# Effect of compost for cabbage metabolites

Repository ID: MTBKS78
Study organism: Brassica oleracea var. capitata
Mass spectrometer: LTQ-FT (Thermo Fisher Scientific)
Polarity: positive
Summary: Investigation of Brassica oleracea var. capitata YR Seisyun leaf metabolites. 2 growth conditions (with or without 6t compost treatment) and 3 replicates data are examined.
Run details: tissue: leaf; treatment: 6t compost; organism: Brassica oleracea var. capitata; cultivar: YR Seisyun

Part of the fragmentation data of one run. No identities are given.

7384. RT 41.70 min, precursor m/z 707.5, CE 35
m/z 689.3, intensità 2
m/z 613.6, intensità 8
m/z 609.6, intensità 6
m/z 595.5, intensità 100
m/z 577.3, intensità 3
m/z 521.6, intensità 5

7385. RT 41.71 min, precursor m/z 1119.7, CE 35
m/z 1091.9, intensità 57
m/z 1075.8, intensità 51
m/z 1061.5, intensità 44
m/z 961.5, intensità 59
m/z 948.7, intensità 44
m/z 930.6, intensità 100
m/z 916.7, intensità 32
m/z 909.4, intensità 46
m/z 879.5, intensità 77
m/z 878.0, intensità 43
m/z 777.1, intensità 67
m/z 701.3, intensità 38
m/z 559.0, intensità 33
m/z 458.1, intensità 39

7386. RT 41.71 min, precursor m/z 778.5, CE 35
m/z 760.5, intensità 47
m/z 759.4, intensità 49
m/z 734.6, intensità 19
m/z 666.6, intensità 34
m/z 665.9, intensità 17
m/z 665.2, intensità 22
m/z 566.2, intensità 25
m/z 518.4, intensità 50
m/z 517.7, intensità 29
m/z 503.7, intensità 21
m/z 500.3, intensità 100
m/z 484.1, intensità 19
m/z 411.3, intensità 23
m/z 347.9, intensità 17

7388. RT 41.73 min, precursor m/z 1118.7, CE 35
m/z 1100.3, intensità 18
m/z 1091.7, intensità 100
m/z 1088.7, intensità 8
m/z 1062.3, intensità 72
m/z 1008.9, intensità 50
m/z 962.4, intensità 50
m/z 910.6, intensità 31
m/z 847.1, intensità 11
m/z 820.5, intensità 26
m/z 784.6, intensità 24
m/z 669.3, intensità 28
m/z 609.5, intensità 26
m/z 488.7, intensità 28
m/z 323.5, intensità 49

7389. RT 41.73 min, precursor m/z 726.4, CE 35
m/z 708.9, intensità 8
m/z 708.1, intensità 50
m/z 631.4, intensità 8
m/z 628.4, intensità 19
m/z 627.5, intensità 44
m/z 614.4, intensità 40
m/z 613.4, intensità 100
m/z 609.3, intensità 8
m/z 596.5, intensità 7
m/z 487.1, intensità 7
m/z 387.4, intensità 6
m/z 371.4, intensità 6
m/z 329.2, intensità 6
m/z 215.5, intensità 6

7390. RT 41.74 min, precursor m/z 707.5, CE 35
m/z 689.4, intensità 3
m/z 675.4, intensità 2
m/z 613.6, intensità 7
m/z 609.3, intensità 4
m/z 595.5, intensità 100
m/z 577.5, intensità 2
m/z 559.5, intensità 2
m/z 539.6, intensità 3
m/z 521.4, intensità 4
m/z 503.5, intensità 3

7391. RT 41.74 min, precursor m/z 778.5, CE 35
m/z 760.9, intensità 18
m/z 760.1, intensità 53
m/z 741.5, intensità 23
m/z 734.5, intensità 37
m/z 699.4, intensità 21
m/z 666.4, intensità 29
m/z 665.3, intensità 43
m/z 662.3, intensità 20
m/z 616.2, intensità 22
m/z 583.9, intensità 26
m/z 558.9, intensità 26
m/z 518.3, intensità 73
m/z 500.4, intensità 100
m/z 442.3, intensità 20

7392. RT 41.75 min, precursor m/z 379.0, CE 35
m/z 310.9, intensità 100
m/z 310.1, intensità 39

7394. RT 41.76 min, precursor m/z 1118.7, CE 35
m/z 1087.2, intensità 100
m/z 1000.8, intensità 37
m/z 964.4, intensità 14
m/z 962.4, intensità 18
m/z 776.6, intensità 31
m/z 724.3, intensità 11
m/z 682.3, intensità 12

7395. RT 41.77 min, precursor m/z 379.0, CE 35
m/z 311.0, intensità 100
m/z 310.0, intensità 30

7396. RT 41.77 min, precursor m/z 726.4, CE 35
m/z 708.5, intensità 14
m/z 707.5, intensità 30
m/z 690.7, intensità 10
m/z 689.7, intensità 10
m/z 631.6, intensità 9
m/z 627.5, intensità 60
m/z 614.4, intensità 11
m/z 613.4, intensità 100
m/z 612.2, intensità 6
m/z 596.4, intensità 13
m/z 539.1, intensità 8
m/z 469.2, intensità 13
m/z 458.9, intensità 8
m/z 236.1, intensità 7

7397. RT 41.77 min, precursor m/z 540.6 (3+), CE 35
m/z 540.3, intensità 83
m/z 522.5, intensità 44
m/z 510.3, intensità 26
m/z 496.5, intensità 45
m/z 486.6, intensità 100
m/z 482.3, intensità 40
m/z 481.1, intensità 41
m/z 467.4, intensità 23
m/z 462.2, intensità 48
m/z 413.2, intensità 52
m/z 370.6, intensità 48
m/z 339.2, intensità 36
m/z 224.0, intensità 58
m/z 166.2, intensità 43

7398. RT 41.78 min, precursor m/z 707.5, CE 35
m/z 689.3, intensità 3
m/z 613.5, intensità 5
m/z 609.4, intensità 3
m/z 595.5, intensità 100
m/z 577.5, intensità 3
m/z 521.6, intensità 6

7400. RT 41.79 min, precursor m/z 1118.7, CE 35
m/z 1091.6, intensità 50
m/z 1090.5, intensità 65
m/z 1072.4, intensità 23
m/z 1064.3, intensità 51
m/z 1013.8, intensità 27
m/z 1007.6, intensità 18
m/z 1006.9, intensità 27
m/z 956.5, intensità 22
m/z 877.6, intensità 46
m/z 783.4, intensità 69
m/z 763.5, intensità 100
m/z 743.4, intensità 19
m/z 682.0, intensità 42
m/z 588.4, intensità 21

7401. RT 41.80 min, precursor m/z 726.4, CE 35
m/z 707.9, intensità 21
m/z 705.6, intensità 4
m/z 685.2, intensità 4
m/z 662.4, intensità 4
m/z 628.1, intensità 4
m/z 627.4, intensità 32
m/z 614.4, intensità 7
m/z 613.4, intensità 100
m/z 609.3, intensità 6
m/z 596.3, intensità 16
m/z 595.5, intensità 6
m/z 485.5, intensità 3
m/z 431.3, intensità 4
m/z 371.3, intensità 4

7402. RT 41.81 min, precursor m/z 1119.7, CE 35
m/z 1102.1, intensità 24
m/z 1093.3, intensità 58
m/z 1092.6, intensità 36
m/z 1091.2, intensità 100
m/z 1008.8, intensità 30
m/z 1007.9, intensità 24
m/z 1000.8, intensità 60
m/z 910.5, intensità 57
m/z 799.5, intensità 43
m/z 747.4, intensità 38
m/z 606.6, intensità 75
m/z 558.4, intensità 24
m/z 469.2, intensità 39
m/z 332.4, intensità 67

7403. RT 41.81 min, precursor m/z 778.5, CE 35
m/z 760.4, intensità 28
m/z 759.7, intensità 20
m/z 737.0, intensità 13
m/z 666.6, intensità 49
m/z 665.8, intensità 32
m/z 661.2, intensità 15
m/z 587.8, intensità 10
m/z 554.5, intensità 16
m/z 518.3, intensità 26
m/z 505.0, intensità 20
m/z 503.7, intensità 9
m/z 500.5, intensità 100
m/z 499.7, intensità 13
m/z 441.4, intensità 10

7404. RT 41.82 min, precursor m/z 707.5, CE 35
m/z 689.4, intensità 3
m/z 613.5, intensità 7
m/z 609.4, intensità 5
m/z 595.4, intensità 100
m/z 577.5, intensità 4
m/z 559.6, intensità 2
m/z 521.5, intensità 3
m/z 317.3, intensità 2

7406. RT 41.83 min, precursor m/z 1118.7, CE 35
m/z 1091.7, intensità 34
m/z 1086.6, intensità 37
m/z 1062.5, intensità 100
m/z 987.5, intensità 37
m/z 778.6, intensità 16

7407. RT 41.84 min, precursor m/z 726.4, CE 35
m/z 708.3, intensità 25
m/z 707.4, intensità 16
m/z 631.4, intensità 4
m/z 627.3, intensità 28
m/z 614.3, intensità 21
m/z 613.3, intensità 100
m/z 609.3, intensità 10
m/z 608.4, intensità 4
m/z 596.4, intensità 60
m/z 595.4, intensità 4
m/z 533.5, intensità 4
m/z 487.1, intensità 3
m/z 274.9, intensità 6
m/z 273.4, intensità 4

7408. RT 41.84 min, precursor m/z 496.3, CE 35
m/z 478.3, intensità 100
m/z 184.2, intensità 38

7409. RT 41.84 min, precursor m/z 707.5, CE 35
m/z 689.4, intensità 4
m/z 613.5, intensità 9
m/z 609.3, intensità 5
m/z 595.5, intensità 100
m/z 577.5, intensità 4
m/z 559.5, intensità 3
m/z 539.4, intensità 3
m/z 521.4, intensità 2

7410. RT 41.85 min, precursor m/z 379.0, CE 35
m/z 311.0, intensità 100
m/z 310.0, intensità 31

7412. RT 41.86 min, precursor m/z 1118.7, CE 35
m/z 1091.3, intensità 100
m/z 964.4, intensità 32
m/z 962.9, intensità 45
m/z 956.5, intensità 73
m/z 732.6, intensità 46
m/z 699.7, intensità 15
m/z 681.2, intensità 81
m/z 680.5, intensità 10
m/z 659.9, intensità 15
m/z 559.3, intensità 25
m/z 424.5, intensità 30
m/z 372.5, intensità 10

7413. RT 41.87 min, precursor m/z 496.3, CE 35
m/z 478.3, intensità 100
m/z 184.2, intensità 45

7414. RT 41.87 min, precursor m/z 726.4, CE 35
m/z 708.8, intensità 7
m/z 708.2, intensità 25
m/z 707.2, intensità 12
m/z 631.7, intensità 5
m/z 628.6, intensità 31
m/z 627.5, intensità 41
m/z 614.6, intensità 29
m/z 613.3, intensità 100
m/z 609.4, intensità 10
m/z 596.4, intensità 28
m/z 585.4, intensità 7
m/z 557.7, intensità 6
m/z 544.1, intensità 7
m/z 372.3, intensità 6

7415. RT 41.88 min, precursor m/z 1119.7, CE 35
m/z 1091.9, intensità 100
m/z 1078.1, intensità 49
m/z 1075.6, intensità 42
m/z 973.1, intensità 19
m/z 954.2, intensità 52
m/z 914.7, intensità 12
m/z 875.1, intensità 23
m/z 780.4, intensità 20
m/z 777.3, intensità 23
m/z 633.3, intensità 35
m/z 609.2, intensità 16
m/z 550.1, intensità 32
m/z 545.9, intensità 42
m/z 331.0, intensità 11

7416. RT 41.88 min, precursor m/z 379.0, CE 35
m/z 311.0, intensità 100
m/z 310.0, intensità 31

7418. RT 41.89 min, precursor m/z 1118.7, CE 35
m/z 1091.4, intensità 53
m/z 1018.3, intensità 14
m/z 920.3, intensità 14
m/z 893.1, intensità 63
m/z 864.3, intensità 17
m/z 825.7, intensità 26
m/z 712.6, intensità 100
m/z 557.2, intensità 58

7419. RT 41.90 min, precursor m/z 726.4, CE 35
m/z 708.4, intensità 14
m/z 707.3, intensità 33
m/z 692.5, intensità 8
m/z 631.5, intensità 7
m/z 628.6, intensità 22
m/z 627.5, intensità 62
m/z 614.3, intensità 15
m/z 613.3, intensità 100
m/z 609.3, intensità 6
m/z 596.2, intensità 24
m/z 515.5, intensità 9
m/z 474.3, intensità 6
m/z 371.4, intensità 6
m/z 350.2, intensità 5

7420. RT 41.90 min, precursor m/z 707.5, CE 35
m/z 689.1, intensità 2
m/z 613.6, intensità 5
m/z 609.5, intensità 5
m/z 595.4, intensità 100
m/z 577.4, intensità 3
m/z 539.5, intensità 2
m/z 521.4, intensità 3

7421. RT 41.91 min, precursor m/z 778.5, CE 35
m/z 760.6, intensità 21
m/z 760.0, intensità 22
m/z 680.6, intensità 27
m/z 666.5, intensità 38
m/z 665.5, intensità 52
m/z 616.5, intensità 17
m/z 595.4, intensità 11
m/z 587.6, intensità 12
m/z 553.7, intensità 29
m/z 518.3, intensità 93
m/z 500.4, intensità 100
m/z 470.4, intensità 11
m/z 455.4, intensità 13
m/z 367.2, intensità 20

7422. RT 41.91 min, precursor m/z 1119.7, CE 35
m/z 1101.6, intensità 45
m/z 1092.8, intensità 51
m/z 1091.6, intensità 100
m/z 1075.9, intensità 59
m/z 1061.5, intensità 49
m/z 1008.6, intensità 64
m/z 940.2, intensità 69
m/z 878.6, intensità 30
m/z 863.6, intensità 40
m/z 824.6, intensità 42
m/z 798.0, intensità 31
m/z 777.8, intensità 35
m/z 739.4, intensità 29
m/z 458.6, intensità 23

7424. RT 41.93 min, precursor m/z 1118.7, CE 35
m/z 1075.8, intensità 19
m/z 1059.8, intensità 51
m/z 1010.9, intensità 44
m/z 1004.3, intensità 28
m/z 948.7, intensità 25
m/z 910.5, intensità 81
m/z 880.7, intensità 76
m/z 879.5, intensità 83
m/z 875.1, intensità 68
m/z 795.6, intensità 59
m/z 764.4, intensità 38
m/z 540.2, intensità 100
m/z 514.6, intensità 46
m/z 472.4, intensità 22

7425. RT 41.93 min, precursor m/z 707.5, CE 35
m/z 689.0, intensità 2
m/z 613.6, intensità 5
m/z 609.3, intensità 9
m/z 595.5, intensità 100
m/z 577.5, intensità 4
m/z 521.4, intensità 6
m/z 411.4, intensità 2

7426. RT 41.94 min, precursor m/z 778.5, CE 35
m/z 759.8, intensità 36
m/z 747.1, intensità 24
m/z 703.5, intensità 17
m/z 666.5, intensità 27
m/z 665.5, intensità 57
m/z 664.2, intensità 22
m/z 647.0, intensità 18
m/z 587.4, intensità 16
m/z 518.3, intensità 66
m/z 500.4, intensità 100
m/z 498.1, intensità 16
m/z 482.9, intensità 22
m/z 359.4, intensità 17
m/z 281.4, intensità 16

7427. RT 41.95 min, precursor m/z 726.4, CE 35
m/z 717.2, intensità 6
m/z 708.4, intensità 8
m/z 707.5, intensità 27
m/z 645.5, intensità 7
m/z 628.7, intensità 11
m/z 627.3, intensità 31
m/z 614.3, intensità 8
m/z 613.3, intensità 100
m/z 596.2, intensità 14
m/z 594.9, intensità 17
m/z 577.8, intensità 6
m/z 372.5, intensità 11
m/z 362.3, intensità 7
m/z 315.1, intensità 6

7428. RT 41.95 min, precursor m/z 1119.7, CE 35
m/z 1101.5, intensità 78
m/z 1091.6, intensità 48
m/z 1089.8, intensità 28
m/z 1075.9, intensità 98
m/z 1070.1, intensità 100
m/z 948.7, intensità 39
m/z 892.5, intensità 24
m/z 877.6, intensità 26
m/z 783.5, intensità 46
m/z 781.3, intensità 27
m/z 759.2, intensità 21
m/z 671.4, intensità 17
m/z 652.6, intensità 18
m/z 355.4, intensità 26

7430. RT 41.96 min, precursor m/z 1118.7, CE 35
m/z 1101.2, intensità 35
m/z 1060.9, intensità 31
m/z 962.4, intensità 42
m/z 958.8, intensità 72
m/z 914.6, intensità 16
m/z 883.6, intensità 57
m/z 808.8, intensità 100
m/z 764.3, intensità 27
m/z 663.3, intensità 42
m/z 655.6, intensità 35
m/z 583.4, intensità 60
m/z 457.0, intensità 37

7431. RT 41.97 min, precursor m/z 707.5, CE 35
m/z 613.4, intensità 7
m/z 609.5, intensità 6
m/z 595.5, intensità 100
m/z 521.4, intensità 4

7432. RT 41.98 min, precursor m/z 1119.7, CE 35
m/z 1101.8, intensità 56
m/z 1092.1, intensità 88
m/z 1070.3, intensità 88
m/z 1005.6, intensità 36
m/z 994.4, intensità 39
m/z 948.8, intensità 57
m/z 946.8, intensità 57
m/z 914.5, intensità 51
m/z 782.6, intensità 49
m/z 768.6, intensità 70
m/z 763.5, intensità 100
m/z 681.3, intensità 50
m/z 588.4, intensità 65
m/z 558.5, intensità 40

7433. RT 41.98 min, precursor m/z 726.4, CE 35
m/z 708.4, intensità 38
m/z 707.5, intensità 23
m/z 631.6, intensità 13
m/z 628.6, intensità 17
m/z 627.3, intensità 45
m/z 614.4, intensità 34
m/z 613.3, intensità 100
m/z 609.4, intensità 14
m/z 596.5, intensità 21
m/z 595.6, intensità 10
m/z 511.3, intensità 7
m/z 464.8, intensità 7
m/z 371.5, intensità 12
m/z 353.5, intensità 8

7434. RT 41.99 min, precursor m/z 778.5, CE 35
m/z 760.5, intensità 100
m/z 759.4, intensità 55
m/z 700.7, intensità 31
m/z 699.5, intensità 41
m/z 680.6, intensità 25
m/z 666.4, intensità 57
m/z 648.5, intensità 41
m/z 647.4, intensità 30
m/z 554.1, intensità 20
m/z 544.6, intensità 20
m/z 518.4, intensità 64
m/z 500.4, intensità 93
m/z 498.0, intensità 20
m/z 293.2, intensità 22

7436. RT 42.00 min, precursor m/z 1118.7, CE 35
m/z 1091.5, intensità 74
m/z 1075.5, intensità 33
m/z 1072.6, intensità 52
m/z 1047.7, intensità 29
m/z 1009.2, intensità 43
m/z 962.7, intensità 29
m/z 894.6, intensità 100
m/z 840.5, intensità 61
m/z 839.7, intensità 38
m/z 809.5, intensità 38
m/z 775.9, intensità 42
m/z 704.4, intensità 22
m/z 610.2, intensità 61
m/z 429.1, intensità 30

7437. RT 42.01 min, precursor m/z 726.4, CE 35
m/z 708.1, intensità 18
m/z 707.3, intensità 35
m/z 631.5, intensità 17
m/z 628.7, intensità 18
m/z 627.5, intensità 32
m/z 625.7, intensità 8
m/z 614.5, intensità 16
m/z 613.3, intensità 100
m/z 596.4, intensità 8
m/z 595.4, intensità 10
m/z 564.3, intensità 8
m/z 469.1, intensità 9
m/z 458.9, intensità 7
m/z 371.4, intensità 12

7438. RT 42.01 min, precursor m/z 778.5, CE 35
m/z 760.5, intensità 51
m/z 759.4, intensità 28
m/z 741.4, intensità 17
m/z 699.4, intensità 21
m/z 680.5, intensità 13
m/z 666.7, intensità 33
m/z 665.4, intensità 20
m/z 554.3, intensità 54
m/z 523.6, intensità 19
m/z 518.4, intensità 24
m/z 500.5, intensità 100
m/z 478.4, intensità 13
m/z 347.2, intensità 26
m/z 253.1, intensità 21

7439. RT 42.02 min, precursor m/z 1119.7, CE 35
m/z 1091.7, intensità 30
m/z 1060.6, intensità 28
m/z 1056.5, intensità 39
m/z 1008.1, intensità 100
m/z 1006.5, intensità 11
m/z 963.7, intensità 16
m/z 954.7, intensità 48
m/z 896.7, intensità 99
m/z 800.0, intensità 50
m/z 763.3, intensità 34
m/z 667.4, intensità 22
m/z 610.2, intensità 39
m/z 609.4, intensità 18
m/z 504.4, intensità 69

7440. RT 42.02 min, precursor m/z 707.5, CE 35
m/z 689.4, intensità 4
m/z 613.6, intensità 9
m/z 609.6, intensità 2
m/z 595.5, intensità 100
m/z 577.4, intensità 2
m/z 559.6, intensità 2
m/z 539.2, intensità 3
m/z 521.5, intensità 4

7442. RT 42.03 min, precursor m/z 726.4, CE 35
m/z 726.4, intensità 4
m/z 708.5, intensità 14
m/z 707.6, intensità 16
m/z 682.2, intensità 5
m/z 681.4, intensità 5
m/z 662.2, intensità 5
m/z 627.7, intensità 23
m/z 614.4, intensità 20
m/z 613.5, intensità 100
m/z 596.5, intensità 15
m/z 579.2, intensità 4
m/z 474.3, intensità 6
m/z 308.4, intensità 5
m/z 305.8, intensità 4

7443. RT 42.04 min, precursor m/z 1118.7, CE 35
m/z 1075.1, intensità 100
m/z 956.6, intensità 31
m/z 833.4, intensità 29
m/z 797.5, intensità 8
m/z 681.2, intensità 18
m/z 675.2, intensità 42
m/z 602.7, intensità 29
m/z 573.4, intensità 35
m/z 340.6, intensità 40

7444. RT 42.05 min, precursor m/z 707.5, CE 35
m/z 689.6, intensità 5
m/z 613.6, intensità 7
m/z 609.4, intensità 4
m/z 595.4, intensità 100
m/z 553.4, intensità 2
m/z 539.5, intensità 2
m/z 521.6, intensità 2

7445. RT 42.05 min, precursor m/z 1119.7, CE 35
m/z 1101.1, intensità 100
m/z 1073.4, intensità 74
m/z 1033.6, intensità 51
m/z 1009.8, intensità 45
m/z 982.0, intensità 59
m/z 972.6, intensità 55
m/z 963.4, intensità 53
m/z 956.7, intensità 60
m/z 878.4, intensità 45
m/z 840.7, intensità 72
m/z 838.4, intensità 83
m/z 833.6, intensità 76
m/z 830.4, intensità 55
m/z 619.7, intensità 60

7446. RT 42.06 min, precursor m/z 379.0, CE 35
m/z 311.0, intensità 100
m/z 310.0, intensità 36

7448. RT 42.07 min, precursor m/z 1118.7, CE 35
m/z 1091.9, intensità 100
m/z 1074.6, intensità 49
m/z 1039.6, intensità 21
m/z 1008.7, intensità 35
m/z 960.6, intensità 34
m/z 914.8, intensità 56
m/z 895.6, intensità 19
m/z 829.5, intensità 78
m/z 776.5, intensità 17
m/z 765.4, intensità 8
m/z 654.5, intensità 76

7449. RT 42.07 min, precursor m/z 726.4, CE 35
m/z 709.8, intensità 12
m/z 708.5, intensità 11
m/z 707.5, intensità 24
m/z 693.4, intensità 4
m/z 628.2, intensità 12
m/z 627.4, intensità 43
m/z 614.5, intensità 28
m/z 613.4, intensità 100
m/z 609.2, intensità 26
m/z 596.5, intensità 21
m/z 440.2, intensità 4
m/z 386.2, intensità 7
m/z 371.2, intensità 8
m/z 329.1, intensità 4

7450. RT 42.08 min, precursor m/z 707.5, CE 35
m/z 689.3, intensità 4
m/z 613.6, intensità 5
m/z 609.4, intensità 3
m/z 595.4, intensità 100
m/z 577.5, intensità 2

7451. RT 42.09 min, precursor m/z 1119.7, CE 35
m/z 1091.7, intensità 100
m/z 1009.6, intensità 22
m/z 962.0, intensità 39
m/z 948.3, intensità 66
m/z 935.5, intensità 40
m/z 890.1, intensità 20
m/z 877.5, intensità 24
m/z 829.5, intensità 46
m/z 783.6, intensità 51
m/z 776.5, intensità 20
m/z 722.5, intensità 81
m/z 652.3, intensità 23
m/z 588.2, intensità 31
m/z 353.3, intensità 36

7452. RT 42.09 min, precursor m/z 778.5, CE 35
m/z 759.3, intensità 27
m/z 729.2, intensità 25
m/z 699.4, intensità 23
m/z 666.3, intensità 80
m/z 624.8, intensità 32
m/z 567.5, intensità 22
m/z 548.1, intensità 39
m/z 543.2, intensità 20
m/z 518.2, intensità 85
m/z 505.2, intensità 30
m/z 500.4, intensità 100
m/z 499.3, intensità 18
m/z 473.3, intensità 24
m/z 466.4, intensità 19

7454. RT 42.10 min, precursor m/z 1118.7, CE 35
m/z 1092.1, intensità 55
m/z 1089.9, intensità 23
m/z 1073.8, intensità 100
m/z 1060.4, intensità 78
m/z 955.2, intensità 36
m/z 914.8, intensità 23
m/z 909.3, intensità 27
m/z 886.6, intensità 17
m/z 877.3, intensità 93
m/z 840.5, intensità 12
m/z 795.6, intensità 41
m/z 654.2, intensità 14

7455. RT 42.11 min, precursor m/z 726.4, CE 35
m/z 708.6, intensità 10
m/z 707.6, intensità 26
m/z 651.6, intensità 7
m/z 628.6, intensità 21
m/z 627.5, intensità 30
m/z 625.3, intensità 6
m/z 614.5, intensità 16
m/z 613.4, intensità 100
m/z 610.1, intensità 6
m/z 608.6, intensità 8
m/z 596.4, intensità 48
m/z 595.4, intensità 6
m/z 515.1, intensità 7
m/z 371.5, intensità 9
